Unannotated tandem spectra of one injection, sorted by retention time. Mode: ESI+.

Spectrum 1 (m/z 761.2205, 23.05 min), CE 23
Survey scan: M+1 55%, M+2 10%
**Minor (4–15 %)** 101.9431 221.0860 415.0364 418.0354 430.0894 431.0898 432.0874 456.6509 504.1076 649.2682
**Major (15–50 %)** 299.0624 300.0646 301.0603 505.1065 506.1059
**Dominant (> 50 %)** 184.0733

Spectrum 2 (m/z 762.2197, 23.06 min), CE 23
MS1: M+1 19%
**Minor (4–15 %)** 95.1086 109.1376 131.8550 185.0773 305.0426 431.0897 577.5172
**Dominant (> 50 %)** 184.0733

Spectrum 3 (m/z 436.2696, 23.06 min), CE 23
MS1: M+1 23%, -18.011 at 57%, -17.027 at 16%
**Dominant (> 50 %)** 101.1721 135.9216 193.6480 258.4992 270.3198

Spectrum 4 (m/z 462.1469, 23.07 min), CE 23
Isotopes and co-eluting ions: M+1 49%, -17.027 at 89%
**Dominant (> 50 %)** 86.9848 115.9709 145.0520 145.0597 257.3180 281.0033 285.7432

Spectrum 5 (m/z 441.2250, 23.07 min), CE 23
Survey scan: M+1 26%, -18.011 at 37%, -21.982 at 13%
**Trace (≤ 4 %)** 94.8849 146.9057 194.1194 212.8473 218.0213 289.2334 348.9427 421.2574
**Minor (4–15 %)** 202.0656
**Dominant (> 50 %)** 441.2248

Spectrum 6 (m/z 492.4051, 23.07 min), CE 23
**Dominant (> 50 %)** 73.6835 102.3670 117.8772 127.5471 166.6629 230.5015 250.2769 253.5363 270.6825 281.2214

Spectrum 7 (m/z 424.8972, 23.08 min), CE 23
**Dominant (> 50 %)** 53.0773 63.9537 64.9021 102.9176 114.0814 198.9961 224.8787

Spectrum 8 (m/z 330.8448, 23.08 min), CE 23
**Dominant (> 50 %)** 81.0037 120.1202 138.8685 201.0701

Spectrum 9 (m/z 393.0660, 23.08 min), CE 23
**Dominant (> 50 %)** 53.0500 76.0569 120.8951 206.8707 310.8214

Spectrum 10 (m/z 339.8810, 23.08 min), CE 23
**Dominant (> 50 %)** 53.9137 54.3359 55.7253 58.1607 66.2787 69.1701 77.0462 87.1461 89.7393 132.3771 258.3756

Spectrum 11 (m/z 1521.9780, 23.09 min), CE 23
**Minor (4–15 %)** 270.9182 271.3916 312.7362 438.5323 617.1426 654.6458 1336.9375
**Dominant (> 50 %)** 1521.9745

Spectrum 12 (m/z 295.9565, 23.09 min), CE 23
**Dominant (> 50 %)** 54.0410 56.0756 87.9056 98.0887 103.9431 107.0404 251.8661 289.2881

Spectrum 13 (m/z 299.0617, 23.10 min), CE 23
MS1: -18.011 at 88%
**Major (15–50 %)** 82.0177 110.8643 236.2005 241.1709 251.1868 271.0505
**Dominant (> 50 %)** 299.0619

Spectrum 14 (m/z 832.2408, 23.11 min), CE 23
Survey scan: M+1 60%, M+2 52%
**Minor (4–15 %)** 127.9102 169.1232 238.0257 267.2432 275.8141 281.0518 289.2549 334.7944 359.0291 465.1861 489.0580 503.1068 618.5706
**Major (15–50 %)** 221.0849 239.0955 299.0621 415.0396 429.0892
**Dominant (> 50 %)** 355.0703

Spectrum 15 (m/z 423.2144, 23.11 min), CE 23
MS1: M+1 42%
**Minor (4–15 %)** 95.0325 129.1744 237.2231
**Dominant (> 50 %)** 423.2137

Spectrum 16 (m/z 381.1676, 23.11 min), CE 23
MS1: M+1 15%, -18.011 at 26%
**Minor (4–15 %)** 66.0762 98.0684 124.8875 143.1606 265.3026
**Dominant (> 50 %)** 381.1673

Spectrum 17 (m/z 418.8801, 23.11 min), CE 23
**Dominant (> 50 %)** 58.0694 92.9506 107.0837 127.1508 155.1716 236.1761

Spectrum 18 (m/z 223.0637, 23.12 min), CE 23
**Minor (4–15 %)** 49.9095 132.1218 162.8181 185.0662 205.2592 215.8536
**Dominant (> 50 %)** 223.0635

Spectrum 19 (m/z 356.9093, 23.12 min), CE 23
**Dominant (> 50 %)** 63.2086 123.5987 144.5256 147.2549 174.4096 196.0543

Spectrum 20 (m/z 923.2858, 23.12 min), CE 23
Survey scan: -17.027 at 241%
**Minor (4–15 %)** 164.9213 590.5218 630.7269
**Dominant (> 50 %)** 923.2846

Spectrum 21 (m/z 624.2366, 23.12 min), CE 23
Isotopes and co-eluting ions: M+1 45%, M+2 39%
**Major (15–50 %)** 97.1347 104.0574 127.1490 149.1014 299.9220 369.1203 616.0285
**Dominant (> 50 %)** 88.9781 239.0954 295.1038

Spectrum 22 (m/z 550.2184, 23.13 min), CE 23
**Dominant (> 50 %)** 83.0117 106.0016 281.1369 485.2260

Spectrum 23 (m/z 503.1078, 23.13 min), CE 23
**Major (15–50 %)** 149.0448 167.0557 281.0505 401.1342 404.0751 407.2782 438.8396
**Dominant (> 50 %)** 299.0620 415.0366

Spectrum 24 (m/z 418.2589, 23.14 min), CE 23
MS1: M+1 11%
**Dominant (> 50 %)** 56.9641 89.8850 136.0716 182.0772 254.1803 279.1545 339.2239 389.4398

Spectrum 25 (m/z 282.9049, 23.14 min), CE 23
**Dominant (> 50 %)** 52.5388 65.2769 69.2713 133.7599 192.1903 260.3804

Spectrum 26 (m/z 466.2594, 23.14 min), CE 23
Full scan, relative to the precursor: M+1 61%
**Dominant (> 50 %)** 53.0046 62.9787 205.2372 404.1575 414.7584

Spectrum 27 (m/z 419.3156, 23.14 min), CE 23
**Dominant (> 50 %)** 98.1251 104.1107 108.8591 119.1407 149.0820 166.1038

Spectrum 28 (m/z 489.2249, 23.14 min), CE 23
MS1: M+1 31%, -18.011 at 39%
**Minor (4–15 %)** 137.8787 182.1036 283.7494 323.7770 400.9838
**Dominant (> 50 %)** 489.2246

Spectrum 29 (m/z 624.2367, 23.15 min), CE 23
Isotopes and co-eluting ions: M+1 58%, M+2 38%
**Dominant (> 50 %)** 94.4512 129.6580 134.6118 153.7383 182.5155 190.8063 343.2572

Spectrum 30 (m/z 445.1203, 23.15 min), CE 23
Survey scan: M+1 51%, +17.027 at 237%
**Major (15–50 %)** 55.0593 122.9863 174.0822 186.9892 364.6943 374.2526 426.7292
**Dominant (> 50 %)** 359.0291

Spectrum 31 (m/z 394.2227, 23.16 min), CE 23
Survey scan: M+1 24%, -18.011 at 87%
**Dominant (> 50 %)** 90.9767 106.9687 166.2118 169.0810 218.9209 314.9619 327.2464

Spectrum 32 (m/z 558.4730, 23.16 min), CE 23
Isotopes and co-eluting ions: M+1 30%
**Dominant (> 50 %)** 65.9216 94.0117 132.1186 136.1191 270.8918 310.7494 426.2936 488.3391

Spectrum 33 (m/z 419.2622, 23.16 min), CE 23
**Dominant (> 50 %)** 69.9423 95.8724 117.0239 257.2387 350.8923 371.9569 379.1357 380.8551

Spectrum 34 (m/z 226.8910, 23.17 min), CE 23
**Dominant (> 50 %)** 157.9140 163.0838 204.9859

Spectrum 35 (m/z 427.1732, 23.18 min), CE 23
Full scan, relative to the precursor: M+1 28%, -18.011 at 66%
**Minor (4–15 %)** 52.0563 81.9628 170.7927 379.3741
**Major (15–50 %)** 173.0741
**Dominant (> 50 %)** 427.1731

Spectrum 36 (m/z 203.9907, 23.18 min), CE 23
**Minor (4–15 %)** 53.0547 69.0248 109.0276 118.0557 134.9774 144.1185 152.8096 176.8799 186.1388
**Dominant (> 50 %)** 203.9904

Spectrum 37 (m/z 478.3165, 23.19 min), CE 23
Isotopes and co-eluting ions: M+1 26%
**Dominant (> 50 %)** 53.0542 69.0445 70.0429 138.8403 191.0929 231.7587 299.9754

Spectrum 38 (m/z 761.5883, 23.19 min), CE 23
**Major (15–50 %)** 145.1604 149.0456 258.8554 299.0621 302.0595 356.0699 361.0277 418.0351 427.9854 430.0874 487.8984 744.1531
**Dominant (> 50 %)** 184.0734 221.0845 281.0517 282.0523 300.0623 301.0595 355.0705 431.0845 505.1053 506.1064

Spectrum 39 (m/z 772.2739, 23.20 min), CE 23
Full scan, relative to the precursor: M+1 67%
**Major (15–50 %)** 89.9996 107.9667 164.9206 199.2379 224.2615 369.1210 407.7573 437.6998 721.0779
**Dominant (> 50 %)** 203.0859

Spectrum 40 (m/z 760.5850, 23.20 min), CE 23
**Minor (4–15 %)** 149.0451 167.0562 240.0961 341.0183 343.0164 360.0282 416.0375 503.1069 760.5837
**Major (15–50 %)** 221.0849 281.0513 300.0619 355.0707 356.0716 357.0699 359.0286 361.0266 415.0379 417.0342 429.0880 430.0894 431.0857 432.0848 504.1092 505.1035
**Dominant (> 50 %)** 184.0733 299.0620 301.0595

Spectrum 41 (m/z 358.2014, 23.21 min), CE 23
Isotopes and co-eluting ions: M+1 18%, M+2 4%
**Dominant (> 50 %)** 58.9013 59.0048 146.9926 202.0657

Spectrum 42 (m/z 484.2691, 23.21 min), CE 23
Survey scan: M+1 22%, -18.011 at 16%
**Major (15–50 %)** 53.9079 54.9420 135.9407 168.9317 283.9713 390.2616 412.0656
**Dominant (> 50 %)** 484.2755

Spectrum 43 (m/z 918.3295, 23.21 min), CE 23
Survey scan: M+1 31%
**Dominant (> 50 %)** 152.1251 191.8532 224.2354 255.2157 325.1144 791.8450 888.3190

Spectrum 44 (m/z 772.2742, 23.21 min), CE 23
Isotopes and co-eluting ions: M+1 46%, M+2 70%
**Dominant (> 50 %)** 369.1217 392.4782 481.5513 581.4308

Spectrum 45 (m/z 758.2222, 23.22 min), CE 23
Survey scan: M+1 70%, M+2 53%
**Minor (4–15 %)** 80.9478 149.0453 167.0558 184.0737 202.0888 225.0434 295.1033 341.0193 363.2299 369.1239 619.7794 758.2274
**Major (15–50 %)** 221.0848 239.0950 281.0513 355.0699 359.0282 415.0372
**Dominant (> 50 %)** 299.0617 429.0887 503.1068

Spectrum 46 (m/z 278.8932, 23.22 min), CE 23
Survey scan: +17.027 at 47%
**Dominant (> 50 %)** 50.8977 53.9871 57.0174

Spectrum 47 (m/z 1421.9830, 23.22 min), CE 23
**Minor (4–15 %)** 190.7854 191.0234 1023.5511 1047.9810 1408.1018
**Dominant (> 50 %)** 1421.9794

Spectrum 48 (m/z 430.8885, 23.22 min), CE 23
**Major (15–50 %)** 52.9369 171.9629 263.2310 289.2811 360.0283 368.8403
**Dominant (> 50 %)** 361.0257

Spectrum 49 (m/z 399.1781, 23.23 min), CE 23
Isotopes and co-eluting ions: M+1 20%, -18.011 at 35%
**Trace (≤ 4 %)** 86.0578 90.9607 91.0112 112.8943 116.9243 120.1155 126.9915 129.1075 282.7110 282.7308
**Dominant (> 50 %)** 399.1776

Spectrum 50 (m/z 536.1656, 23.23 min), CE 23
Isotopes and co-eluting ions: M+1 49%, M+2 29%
**Minor (4–15 %)** 60.9361 138.0901
**Major (15–50 %)** 69.8772 106.8975 129.1266 281.0517 503.1079
**Dominant (> 50 %)** 299.0615 415.0362

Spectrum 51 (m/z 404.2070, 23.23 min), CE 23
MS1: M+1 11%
**Dominant (> 50 %)** 111.9638 187.0201 202.0655 266.8547 272.3075

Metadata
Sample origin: Homo sapiens
MS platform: Thermo Orbitrap Exploris 240
Treatment: mock infection
Material: cultured fibroblast cells
Strain: HFF-hTERT fibroblasts
Time: 48 hours post infection
Sample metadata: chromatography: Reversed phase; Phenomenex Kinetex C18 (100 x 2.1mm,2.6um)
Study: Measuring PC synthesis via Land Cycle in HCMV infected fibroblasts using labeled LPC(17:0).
